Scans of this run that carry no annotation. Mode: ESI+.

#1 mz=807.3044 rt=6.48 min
strong (>30%): 537.3937
medium (5-30%): 158.9718 293.1803 369.1972 371.1948 480.9808 538.3959 539.4045 541.4105 696.2667

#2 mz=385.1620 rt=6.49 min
strong (>30%): 143.9899 251.0470 265.0168 265.9572 286.1719 298.1865 310.3127 342.2156 343.1256
medium (5-30%): 372.3153

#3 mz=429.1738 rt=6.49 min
strong (>30%): 160.8846 173.0992 255.1664 311.2977 312.2932 339.3315 344.2215 345.2340 371.2293 409.8813

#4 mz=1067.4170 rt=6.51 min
strong (>30%): 313.1822 553.3710
medium (5-30%): 372.1495 377.3121 396.2792 508.1446 537.3989 554.3704 555.3613 692.8822

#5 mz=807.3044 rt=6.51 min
strong (>30%): 537.3925 538.3990
medium (5-30%): 163.0677 235.7804 291.1930 293.1551 297.2422 461.2477 539.3854 734.9036

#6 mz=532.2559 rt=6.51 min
strong (>30%): 116.0591 133.0916 143.0232 197.0959 235.9913 298.8399 309.0583 313.0528 448.0416 483.3660

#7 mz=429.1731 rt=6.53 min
strong (>30%): 159.1316 177.1279 196.0294 215.8305 274.1453 311.2826 339.8324 425.8512 427.2200 429.1713

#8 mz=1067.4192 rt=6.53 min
strong (>30%): 553.3633 554.3719
medium (5-30%): 107.9672 288.1570 404.1895 436.2349 552.4062 554.2180 555.3567 722.7584

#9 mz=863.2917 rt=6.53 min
strong (>30%): 349.1757 350.1852 537.3903 538.3867
medium (5-30%): 129.9846 280.9023 285.8340 286.8072 436.7880 442.0196

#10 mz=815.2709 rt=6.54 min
strong (>30%): 137.0071 301.1336 370.2082 370.2388 371.1566 451.2604 537.3900 538.3900 539.3992 642.8586

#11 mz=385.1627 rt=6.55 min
strong (>30%): 109.0620 123.0789 133.1075 136.0513 154.9567 217.0782 237.0255 242.1423 338.3192 379.9255

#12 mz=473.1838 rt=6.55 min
strong (>30%): 104.9019 137.0094 182.8069 203.9836 278.2567 283.2593 338.2423 425.2031 447.8682 459.2572

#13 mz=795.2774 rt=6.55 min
strong (>30%): 129.9893 184.9985 237.9026 283.1052 319.1491 371.1743 537.3880 671.0731 735.4690 793.5034

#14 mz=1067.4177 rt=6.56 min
strong (>30%): 371.1666 537.3914 553.3735 554.3878 555.3756
medium (5-30%): 175.9540 475.1479 554.3626 557.1885 768.9111

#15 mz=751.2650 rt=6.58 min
strong (>30%): 693.3369 709.3807 710.3830 711.3834 712.3611
medium (5-30%): 373.2021 382.1560 470.5221 695.3239 738.6957

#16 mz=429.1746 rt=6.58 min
strong (>30%): 109.0497 128.9614 132.0924 243.0199 273.1057 311.2945 350.1281 426.3370 427.2910 427.3239

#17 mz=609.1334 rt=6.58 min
strong (>30%): 165.9164 244.9162 279.0747 344.8487 368.9771 371.1786 427.1305 561.0246 606.3740 607.4008

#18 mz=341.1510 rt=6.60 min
strong (>30%): 162.9380 172.0738 198.9863 216.9875 217.9825 235.0016 240.2293
medium (5-30%): 198.1842

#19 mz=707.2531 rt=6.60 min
strong (>30%): 226.9680 379.8056 469.8487 525.2991 537.4023 545.2689 613.8461 691.9285 705.3481 705.4949

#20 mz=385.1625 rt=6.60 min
strong (>30%): 143.0882 216.1498 244.1878 248.1410 290.0866 299.8969 324.3233 331.1752 383.2578 385.1576

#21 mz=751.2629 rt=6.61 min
strong (>30%): 693.3411 709.3765 710.3661 711.3738
medium (5-30%): 240.9609 431.1213 539.4104 651.1879 710.4008 713.3918

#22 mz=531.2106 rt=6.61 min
strong (>30%): 104.9969 110.1059 143.0173 153.0846 216.9904 273.1418 349.1938 367.1976 398.9220 466.7735

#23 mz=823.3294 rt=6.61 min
strong (>30%): 537.3901 538.3939
medium (5-30%): 262.1081 309.1805 311.2464 325.8832 347.1179 492.1169 510.5158 539.3772

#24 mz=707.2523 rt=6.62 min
strong (>30%): 140.9865 279.0877 332.8503 371.1743 437.1713 438.1456 504.3195 538.3848 556.0803 705.4902

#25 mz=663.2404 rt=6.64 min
strong (>30%): 252.8342 259.0878 270.8669 328.0891 448.7069 507.5832 519.2586 521.8242 549.2680 634.9263

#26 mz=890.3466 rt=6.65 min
strong (>30%): 376.2454 377.2454 537.3902
medium (5-30%): 264.1206 273.0824 309.9962 343.2241 538.3972 539.3914 565.1234

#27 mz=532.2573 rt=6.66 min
strong (>30%): 107.9757 112.1409 142.9739 143.0136 144.9559 145.0134 177.0249 208.9510 385.1699 529.3390

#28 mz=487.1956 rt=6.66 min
strong (>30%): 95.0872 139.1047 168.1024 270.2187 302.8647 311.2976 339.7962 360.8105 416.9860 485.3583

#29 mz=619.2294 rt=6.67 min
strong (>30%): 233.0258 240.9588 241.9621 242.9612 331.2663 403.1674 451.1776 537.3961 577.3245 579.3571

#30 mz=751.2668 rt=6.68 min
strong (>30%): 693.3497 694.3637 709.3794 710.3835 711.3774
medium (5-30%): 331.1649 395.9309 489.1684 708.2647 712.3856

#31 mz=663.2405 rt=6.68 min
strong (>30%): 222.9652 243.0388 366.2110 425.1220 472.2295 517.1620 537.3953 564.3300 616.3447 630.3672

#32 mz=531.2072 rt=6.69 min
strong (>30%): 109.9246 143.0161 234.9992 261.8929 342.2728 348.8899 349.2022 385.1880 416.4511 517.8282

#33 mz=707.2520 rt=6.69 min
strong (>30%): 158.9673 175.9599 189.1313 194.1872 327.9316 332.9060 335.8430 372.1656 537.7444 657.2067

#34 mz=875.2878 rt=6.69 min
strong (>30%): 189.1294 361.1745 537.3948 538.4003 539.3986
medium (5-30%): 115.8600 133.0636 158.9592 362.1694 540.4046

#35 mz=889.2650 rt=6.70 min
strong (>30%): 537.3914 538.3965
medium (5-30%): 208.9259 345.9037 374.2919 376.2427 421.8133 434.8871 539.3999 539.4318

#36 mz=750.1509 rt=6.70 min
strong (>30%): 537.3874 693.3325 709.3892 710.3803 711.3792 712.3807
medium (5-30%): 267.1758 339.8817 387.2081 665.4932

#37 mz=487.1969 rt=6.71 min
strong (>30%): 129.9899 138.1257 180.1774 194.1180 248.0853 298.1769 343.1442 375.1280 440.2662 483.5903

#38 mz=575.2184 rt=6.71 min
strong (>30%): 122.9337 240.9618 304.8884 393.2234 399.1855 409.1358 417.7112 449.2356 572.9781 573.3607

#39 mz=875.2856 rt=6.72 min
strong (>30%): 361.1780 537.3940 538.3953
medium (5-30%): 136.8888 158.8112 221.8673 318.0455 362.1781 526.3413 539.3949

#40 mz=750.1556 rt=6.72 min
strong (>30%): 403.9116 537.3957 538.3940 694.3470 709.3822 710.3747 710.3822 711.3867 712.3911
medium (5-30%): 357.1541

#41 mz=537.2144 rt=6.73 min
strong (>30%): 107.0863 207.1142 208.1293 216.9811 275.1588 352.9381 369.2005 478.7128 526.6644 528.0859

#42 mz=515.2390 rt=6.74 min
strong (>30%): 115.0215 143.0169
medium (5-30%): 105.0016 133.0347 144.0218 145.0132 175.0763 323.2307 385.1658 408.4554

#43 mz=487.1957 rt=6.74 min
strong (>30%): 151.0648 155.1330 255.8054 351.2053 367.9610 373.7715 380.7607 389.1995 445.8999 457.4514

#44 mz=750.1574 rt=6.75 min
strong (>30%): 709.3773 710.3842 711.3807
medium (5-30%): 317.0270 373.0101 537.3970 537.4034 693.3560 712.3713 712.4131

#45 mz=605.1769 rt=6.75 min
strong (>30%): 243.1193 537.3972 538.3896 539.3652 563.3561
medium (5-30%): 387.1682 451.5536 467.0320 570.3596 587.4064

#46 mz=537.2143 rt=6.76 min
strong (>30%): 110.9722 119.8807 162.9844 308.6802 369.2032 371.2359 399.3195 439.1212 535.2995 535.6634

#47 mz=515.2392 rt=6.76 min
strong (>30%): 143.0165
medium (5-30%): 104.9993 115.0206 133.0326 136.9885 139.0508 144.0159 145.0145 161.0297 346.2248

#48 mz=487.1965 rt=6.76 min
strong (>30%): 120.9903 203.1063 222.1572 233.0803 258.8093 305.1586 437.1716 471.0659 485.3103 485.3498

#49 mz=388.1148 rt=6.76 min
strong (>30%): 121.1011 122.0939 134.0909 149.0942 176.1044 177.1203 216.0913 276.1198 277.1296 386.2911

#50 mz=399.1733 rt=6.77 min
strong (>30%): 126.9531 162.8974 207.1283 251.8511 257.1566 283.2762 294.0388 311.2943 323.2083 327.1634

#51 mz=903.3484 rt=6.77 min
strong (>30%): 388.2441
medium (5-30%): 176.1086 276.1196 328.2260 389.2492 390.2582 537.3917 538.3958 539.3958
weak (<5%): 167.1044

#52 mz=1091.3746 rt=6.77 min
strong (>30%): 409.1440 577.3309 579.3288 580.3378
medium (5-30%): 240.9592 242.9515 374.1136 411.1429 578.3405 581.3293

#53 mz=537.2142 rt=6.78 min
strong (>30%): 144.9656 155.0982 173.0752 261.1649 276.1598 364.2099 392.7883 406.9762 413.2031 534.3746

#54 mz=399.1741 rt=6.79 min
strong (>30%): 130.0008 150.8667 175.0103 216.2084 218.1883 283.2697 313.1970 380.6711 381.1956 397.4645

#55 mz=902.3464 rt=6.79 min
strong (>30%): 388.2448 537.3909
medium (5-30%): 194.1188 276.1194 385.1788 389.2479 390.2555 538.3923 539.3965
weak (<5%): 328.2169

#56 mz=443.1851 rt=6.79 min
strong (>30%): 181.0247 181.0649 209.1239 247.8966 254.1558 261.1295 368.3007 381.2927 392.4531 441.2092

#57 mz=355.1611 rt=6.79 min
strong (>30%): 97.0673 101.9570 133.0617 169.1726 229.0597 353.2483
medium (5-30%): 101.0127

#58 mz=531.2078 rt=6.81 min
strong (>30%): 115.0216 135.1176 143.0160 205.0030 271.0345 385.1597 439.1553 463.2934 503.6772 523.4313

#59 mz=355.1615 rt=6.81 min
strong (>30%): 130.0509 137.1262 194.0538 208.1696 237.1517 275.2018 284.2455 342.2156

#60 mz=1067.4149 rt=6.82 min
strong (>30%): 553.3683 554.3677 555.3698
medium (5-30%): 104.9979 129.9851 226.9592 439.1386 537.3860 547.6331 554.4354

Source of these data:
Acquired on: maXis
Material: natural product library compound MLS001048954
Method: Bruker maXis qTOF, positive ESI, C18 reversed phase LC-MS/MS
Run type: standard
Project: NIH Natural Products Library
